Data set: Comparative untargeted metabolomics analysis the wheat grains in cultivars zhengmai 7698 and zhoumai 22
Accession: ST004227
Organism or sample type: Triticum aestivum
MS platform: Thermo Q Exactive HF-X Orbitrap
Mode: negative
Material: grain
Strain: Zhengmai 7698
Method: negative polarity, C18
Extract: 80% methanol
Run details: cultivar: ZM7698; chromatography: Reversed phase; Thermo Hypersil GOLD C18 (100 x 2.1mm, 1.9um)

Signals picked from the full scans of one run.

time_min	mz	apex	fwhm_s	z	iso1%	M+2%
6.42	535.022	2.2e6	42	-	-	-
6.42	545.025	2.2e6	42	-	-	-
6.42	527.015	2.2e6	49	-	-	-
6.42	497.006	2.1e6	63	-	-	-
6.42	523.002	2.1e6	48	-	-	-
6.42	489.018	2.0e6	64	-	-	-
6.42	471.027	2.0e6	53	-	-	-
6.42	529.011	2.0e6	55	-	-	-
6.42	463.040	1.9e6	36	-	-	-
6.42	583.042	1.9e6	32	-	-	-
6.42	423.027	1.9e6	67	-	-	-
6.42	493.031	1.8e6	62	-	-	-
6.42	422.989	1.7e6	48	-	-	-
6.42	389.291	1.7e6	3	-	-	-
6.42	448.986	1.6e6	35	-	-	-
6.42	559.022	1.6e6	39	-	-	-
6.42	366.984	1.6e6	61	-	-	-
6.42	356.980	1.6e6	36	-	-	-
6.42	567.028	1.5e6	36	-	-	-
6.42	491.225	1.5e6	6	-	-	-
6.42	523.040	1.4e6	34	-	-	-
6.42	453.036	1.4e6	29	-	-	-
6.42	563.036	1.3e6	32	-	-	-
6.42	221.630	1.1e6	5	-	-	-
6.43	355.211	4.8e6	5	-	-	-
6.43	296.978	3.4e6	5	-	-	-
6.43	477.038	2.8e6	42	-	-	-
6.43	441.018	2.6e6	63	-	-	-
6.43	457.011	2.5e6	62	-	-	-
6.43	487.002	1.9e6	56	-	-	-
6.43	446.989	1.8e6	44	-	-	-
6.43	291.197	1.4e6	4	-	-	-
6.44	487.328	3.0e6	6	-	-	-
6.44	549.018	1.6e6	44	-	-	-
6.44	585.018	1.2e6	28	-	-	-
6.45	557.025	1.7e6	39	-	-	-
6.45	519.008	1.3e6	31	-	-	-
6.46	419.014	2.9e6	59	-	-	-
6.46	589.324	2.0e6	5	-	-	-
6.46	531.027	1.8e6	39	-	-	-
